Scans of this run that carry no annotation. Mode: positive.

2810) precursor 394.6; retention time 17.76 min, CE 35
质荷比 | 相对强度
---: | ---:
140.2 | 87
214.1 | 137
220.0 | 189
228.9 | 178
247.3 | 87
256.9 | 79
262.3 | 70
275.2 | 415
276.0 | 440
276.9 | 303
287.9 | 302
303.9 | 245
305.3 | 340
312.1 | 165
319.2 | 140
323.2 | 136
330.4 | 351
332.0 | 445
334.2 | 108
345.8 | 202
347.9 | 161
349.2 | 137
350.1 | 329
351.1 | 149
358.2 | 189
359.0 | 999
376.0 | 158
377.0 | 494

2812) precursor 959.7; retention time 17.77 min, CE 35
质荷比 | 相对强度
---: | ---:
338.9 | 481
540.6 | 398
657.2 | 243
711.1 | 999
774.4 | 260
854.2 | 801
868.9 | 558
870.0 | 504
886.1 | 519
901.1 | 459
913.1 | 632
945.1 | 530

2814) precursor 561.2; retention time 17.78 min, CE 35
质荷比 | 相对强度
---: | ---:
244.0 | 413
340.0 | 235
397.1 | 121
429.9 | 86
453.4 | 131
460.0 | 85
461.4 | 143
489.2 | 522
498.1 | 114
501.4 | 205
515.0 | 334
543.2 | 999

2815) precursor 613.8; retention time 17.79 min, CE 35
质荷比 | 相对强度
---: | ---:
377.2 | 174
385.5 | 161
404.0 | 82
468.5 | 999
484.2 | 604
485.1 | 307
554.3 | 193
556.3 | 162
567.5 | 423
576.5 | 186
577.4 | 288
578.5 | 310
595.4 | 107

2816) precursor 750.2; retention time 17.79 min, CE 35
质荷比 | 相对强度
---: | ---:
396.3 | 486
403.0 | 512
563.3 | 432
574.7 | 193
575.7 | 528
634.0 | 141
640.3 | 350
690.0 | 262
705.0 | 516
711.5 | 999
724.9 | 413
731.5 | 214

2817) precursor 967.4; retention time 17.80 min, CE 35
质荷比 | 相对强度
---: | ---:
685.0 | 288
853.0 | 999

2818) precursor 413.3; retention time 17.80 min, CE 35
质荷比 | 相对强度
---: | ---:
171.0 | 125
189.1 | 188
248.3 | 72
294.6 | 82
296.1 | 66
297.7 | 30
301.2 | 999
304.5 | 42
308.3 | 38
311.8 | 98
313.1 | 229
323.1 | 42
338.0 | 111
339.3 | 53
344.9 | 30
356.2 | 66
367.1 | 31
372.1 | 48
377.8 | 40
385.4 | 59
395.2 | 101
403.9 | 58

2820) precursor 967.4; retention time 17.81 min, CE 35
质荷比 | 相对强度
---: | ---:
342.0 | 114
795.0 | 506
818.0 | 999
821.2 | 151
848.9 | 303
909.6 | 306

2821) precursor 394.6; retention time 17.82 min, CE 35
质荷比 | 相对强度
---: | ---:
236.7 | 372
260.0 | 291
276.1 | 308
277.1 | 298
286.2 | 292
287.2 | 460
288.0 | 292
294.0 | 330
295.7 | 181
304.1 | 202
305.2 | 467
306.0 | 939
306.7 | 350
315.0 | 158
323.0 | 496
326.0 | 280
331.9 | 505
332.9 | 180
334.1 | 249
335.1 | 185
348.1 | 885
348.9 | 999
356.9 | 194
358.1 | 835
367.0 | 229
375.6 | 229
376.5 | 866
377.3 | 559

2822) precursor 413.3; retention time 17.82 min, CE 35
质荷比 | 相对强度
---: | ---:
189.0 | 72
192.1 | 69
284.1 | 31
296.1 | 36
301.3 | 999
322.6 | 52
353.9 | 54
356.2 | 38
359.1 | 43
366.9 | 136
372.1 | 105
377.2 | 50
394.4 | 49
395.4 | 145

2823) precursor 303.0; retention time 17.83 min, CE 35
质荷比 | 相对强度
---: | ---:
185.0 | 713
186.9 | 39
196.0 | 34
214.6 | 264
217.9 | 173
256.7 | 72
258.6 | 164
261.9 | 999
267.1 | 85
282.5 | 49
284.2 | 55
285.1 | 254

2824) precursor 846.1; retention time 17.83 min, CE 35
质荷比 | 相对强度
---: | ---:
501.7 | 237
519.4 | 293
523.9 | 244
602.0 | 460
711.7 | 234
727.8 | 999
756.2 | 274
764.0 | 117
772.4 | 285
788.3 | 293
827.8 | 428

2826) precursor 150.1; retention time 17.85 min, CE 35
质荷比 | 相对强度
---: | ---:
104.0 | 357
132.9 | 999

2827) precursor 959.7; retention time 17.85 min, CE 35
质荷比 | 相对强度
---: | ---:
602.1 | 700
681.3 | 391
828.1 | 851
843.9 | 803
945.0 | 999

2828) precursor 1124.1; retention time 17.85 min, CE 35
质荷比 | 相对强度
---: | ---:
348.0 | 226
500.8 | 122
928.2 | 427
992.1 | 999

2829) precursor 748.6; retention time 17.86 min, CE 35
质荷比 | 相对强度
---: | ---:
496.0 | 163
561.0 | 235
573.8 | 340
580.3 | 519
583.4 | 551
586.3 | 623
594.2 | 237
599.0 | 623
622.2 | 288
630.0 | 266
631.1 | 539
633.3 | 390
661.2 | 999
673.7 | 539
713.1 | 730
730.2 | 520

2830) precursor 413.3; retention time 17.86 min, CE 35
质荷比 | 相对强度
---: | ---:
170.9 | 108
188.7 | 52
194.7 | 103
267.1 | 48
284.2 | 158
296.9 | 186
301.1 | 999
313.0 | 143
349.3 | 74
350.2 | 298
353.2 | 60
356.0 | 140
371.8 | 243
383.1 | 63
385.4 | 82
394.0 | 118
395.9 | 251

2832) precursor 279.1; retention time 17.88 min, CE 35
质荷比 | 相对强度
---: | ---:
103.9 | 50
116.1 | 44
133.0 | 142
136.0 | 41
150.0 | 999
188.9 | 66
233.0 | 73
251.1 | 37
261.0 | 103
262.2 | 156

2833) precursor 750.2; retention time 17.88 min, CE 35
质荷比 | 相对强度
---: | ---:
483.2 | 494
521.2 | 402
592.9 | 178
598.3 | 305
607.0 | 162
618.0 | 906
635.0 | 308
650.2 | 308
665.1 | 379
669.8 | 648
690.3 | 307
692.3 | 143
694.0 | 435
698.2 | 245
714.2 | 752
731.9 | 999

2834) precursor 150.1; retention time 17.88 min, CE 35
质荷比 | 相对强度
---: | ---:
104.0 | 300
132.9 | 999

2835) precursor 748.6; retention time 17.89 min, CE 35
质荷比 | 相对强度
---: | ---:
464.5 | 169
524.1 | 404
584.1 | 653
589.5 | 597
598.1 | 378
618.9 | 459
623.9 | 336
630.0 | 999
680.1 | 224
689.8 | 417
702.0 | 753
712.1 | 750
719.2 | 475
729.2 | 471
730.1 | 600
730.9 | 350

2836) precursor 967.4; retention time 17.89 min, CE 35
质荷比 | 相对强度
---: | ---:
311.4 | 250
426.1 | 441
759.9 | 829
781.0 | 282
836.1 | 541
883.6 | 657
894.0 | 999
894.7 | 884
921.0 | 938
949.9 | 183

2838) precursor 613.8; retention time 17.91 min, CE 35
质荷比 | 相对强度
---: | ---:
382.3 | 165
397.3 | 138
406.4 | 278
426.3 | 540
427.3 | 116
448.3 | 216
464.0 | 105
467.4 | 153
468.3 | 157
495.1 | 394
495.9 | 139
503.3 | 105
524.2 | 728
534.1 | 485
538.5 | 898
552.1 | 999
554.2 | 874
556.4 | 586
566.7 | 259
567.4 | 215
568.2 | 400
573.0 | 143
574.9 | 200
577.1 | 870
578.0 | 500
589.9 | 308
592.4 | 87
595.3 | 400

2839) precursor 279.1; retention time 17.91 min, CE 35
质荷比 | 相对强度
---: | ---:
103.9 | 33
116.1 | 47
133.0 | 137
149.9 | 999
204.4 | 51
233.1 | 96
261.4 | 59
262.1 | 297

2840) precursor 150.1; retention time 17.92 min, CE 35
质荷比 | 相对强度
---: | ---:
104.0 | 304
132.9 | 999

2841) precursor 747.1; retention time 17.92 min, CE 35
质荷比 | 相对强度
---: | ---:
333.7 | 271
495.6 | 456
500.0 | 765
514.3 | 726
568.9 | 434
601.3 | 401
613.1 | 633
631.5 | 596
678.9 | 244
682.6 | 708
692.8 | 176
709.0 | 999
710.2 | 198
729.3 | 889
730.4 | 200

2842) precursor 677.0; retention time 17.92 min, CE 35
质荷比 | 相对强度
---: | ---:
245.6 | 680
441.0 | 152
508.1 | 95
512.1 | 247
526.5 | 288
563.3 | 790
568.1 | 234
576.9 | 161
587.3 | 362
598.1 | 254
601.0 | 492
619.3 | 219
638.7 | 95
640.9 | 999
650.4 | 547
653.7 | 863

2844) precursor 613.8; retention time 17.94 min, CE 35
质荷比 | 相对强度
---: | ---:
210.8 | 523
379.1 | 109
387.1 | 216
416.3 | 207
467.7 | 702
469.3 | 641
481.8 | 442
486.5 | 400
487.4 | 185
489.9 | 488
495.1 | 682
496.2 | 699
497.4 | 340
499.7 | 216
503.4 | 974
504.5 | 999
522.2 | 277
523.9 | 863
534.1 | 173
555.2 | 323
576.4 | 593
578.0 | 691

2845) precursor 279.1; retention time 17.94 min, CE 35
质荷比 | 相对强度
---: | ---:
104.0 | 34
115.9 | 38
133.0 | 162
149.9 | 999
233.1 | 127
261.1 | 50
262.2 | 164

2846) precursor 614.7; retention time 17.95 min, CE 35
质荷比 | 相对强度
---: | ---:
483.4 | 333
496.1 | 211
499.2 | 189
538.0 | 114
556.2 | 470
576.0 | 239
578.1 | 999
595.4 | 474
596.4 | 139

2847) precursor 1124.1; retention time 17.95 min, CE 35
质荷比 | 相对强度
---: | ---:
371.5 | 522
891.7 | 165
990.0 | 309
1052.3 | 846
1093.7 | 999

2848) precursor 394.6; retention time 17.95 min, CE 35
质荷比 | 相对强度
---: | ---:
200.1 | 100
219.6 | 110
242.1 | 250
263.1 | 520
277.0 | 670
277.9 | 269
305.2 | 978
306.3 | 142
313.8 | 179
322.5 | 999
327.3 | 259
328.1 | 719
331.5 | 310
332.2 | 379
347.2 | 299
349.4 | 572
356.0 | 218
357.9 | 421
376.2 | 238
377.0 | 306
379.9 | 176

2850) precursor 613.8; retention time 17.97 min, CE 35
质荷比 | 相对强度
---: | ---:
283.1 | 123
361.8 | 116
373.0 | 130
391.1 | 259
413.3 | 436
420.9 | 224
426.1 | 334
439.8 | 328
464.2 | 192
469.0 | 103
481.2 | 198
484.3 | 164
485.3 | 237
494.5 | 75
496.1 | 623
523.2 | 484
529.4 | 214
552.3 | 69
553.1 | 206
554.3 | 103
555.6 | 203
559.0 | 392
560.3 | 177
567.6 | 586
572.0 | 199
575.1 | 257
577.2 | 358
578.1 | 999

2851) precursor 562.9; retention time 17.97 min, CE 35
质荷比 | 相对强度
---: | ---:
253.3 | 87
341.1 | 470
345.1 | 396
364.1 | 323
433.2 | 274
458.2 | 312
461.6 | 269
500.8 | 239
502.3 | 584
518.8 | 107
528.2 | 536
544.5 | 315
545.2 | 999

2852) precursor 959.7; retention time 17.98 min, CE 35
质荷比 | 相对强度
---: | ---:
494.8 | 247
801.9 | 132
878.4 | 181
941.2 | 123
942.0 | 999

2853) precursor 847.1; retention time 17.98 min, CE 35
质荷比 | 相对强度
---: | ---:
270.4 | 282
539.7 | 631
697.3 | 431
758.9 | 405
787.2 | 918
797.8 | 322
819.0 | 331
827.6 | 999

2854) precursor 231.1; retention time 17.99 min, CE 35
质荷比 | 相对强度
---: | ---:
115.9 | 644
127.0 | 86
140.9 | 999
158.9 | 52
166.9 | 32
174.8 | 37
185.0 | 624
186.6 | 694
189.8 | 31
196.0 | 37
203.1 | 82
208.1 | 77
213.0 | 471
214.1 | 139
222.0 | 122
222.7 | 972
230.9 | 49

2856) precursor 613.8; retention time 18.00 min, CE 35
质荷比 | 相对强度
---: | ---:
201.5 | 479
296.1 | 213
368.4 | 186
372.2 | 309
401.4 | 326
410.8 | 230
434.1 | 195
442.1 | 161
445.0 | 141
450.9 | 427
460.1 | 106
463.8 | 298
467.0 | 124
468.3 | 999
483.2 | 495
494.3 | 221
495.5 | 458
496.4 | 274
498.1 | 179
550.3 | 439
554.2 | 360
556.0 | 395
568.1 | 201
569.8 | 291
575.1 | 187
577.0 | 187
595.2 | 210
596.4 | 347

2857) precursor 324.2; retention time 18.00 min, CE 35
质荷比 | 相对强度
---: | ---:
212.1 | 32
268.2 | 999

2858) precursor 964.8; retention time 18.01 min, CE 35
质荷比 | 相对强度
---: | ---:
399.6 | 432
583.3 | 342
778.0 | 999

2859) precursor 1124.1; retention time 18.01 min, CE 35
质荷比 | 相对强度
---: | ---:
495.9 | 279
595.0 | 210
818.6 | 129
935.2 | 208
1079.1 | 999
1081.6 | 323

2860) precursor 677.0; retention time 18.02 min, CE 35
质荷比 | 相对强度
---: | ---:
259.1 | 477
376.0 | 735
385.1 | 270
399.8 | 418
490.0 | 850
536.0 | 999
561.5 | 919
640.5 | 270

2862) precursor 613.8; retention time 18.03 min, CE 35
质荷比 | 相对强度
---: | ---:
283.0 | 202
396.8 | 150
426.1 | 376
461.1 | 457
485.4 | 150
497.4 | 433
534.3 | 260
551.1 | 444
553.1 | 258
555.8 | 312
567.6 | 312
576.6 | 402
577.6 | 999
585.0 | 537

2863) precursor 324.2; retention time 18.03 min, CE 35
质荷比 | 相对强度
---: | ---:
268.1 | 999

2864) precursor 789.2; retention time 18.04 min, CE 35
质荷比 | 相对强度
---: | ---:
511.3 | 999
556.9 | 188
563.0 | 493
566.3 | 264
572.4 | 211
580.6 | 625
643.5 | 304
673.2 | 581
691.7 | 223
708.6 | 188
720.9 | 528
731.2 | 699
752.3 | 161
771.2 | 427

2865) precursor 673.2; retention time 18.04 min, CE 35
质荷比 | 相对强度
---: | ---:
288.1 | 104
436.5 | 272
524.4 | 250
546.2 | 284
580.1 | 474
598.4 | 341
613.4 | 729
615.1 | 814
627.7 | 241
655.5 | 999

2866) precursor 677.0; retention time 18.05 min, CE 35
质荷比 | 相对强度
---: | ---:
379.0 | 107
501.7 | 127
527.2 | 91
528.1 | 74
529.4 | 437
545.1 | 999
580.6 | 132
587.3 | 324
603.6 | 107
619.2 | 246
659.0 | 99

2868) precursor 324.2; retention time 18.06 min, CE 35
质荷比 | 相对强度
---: | ---:
212.0 | 39
268.2 | 999

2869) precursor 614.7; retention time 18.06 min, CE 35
质荷比 | 相对强度
---: | ---:
188.9 | 212
454.1 | 550
498.3 | 999

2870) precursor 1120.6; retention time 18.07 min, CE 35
质荷比 | 相对强度
---: | ---:
427.6 | 316
664.3 | 459
890.3 | 436
1067.2 | 999

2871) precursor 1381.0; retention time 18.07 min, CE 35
质荷比 | 相对强度
---: | ---:
1023.3 | 999

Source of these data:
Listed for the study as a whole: food metagenome, blank sample
MS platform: LTQ-FT (Thermo Fisher Scientific)
Sample: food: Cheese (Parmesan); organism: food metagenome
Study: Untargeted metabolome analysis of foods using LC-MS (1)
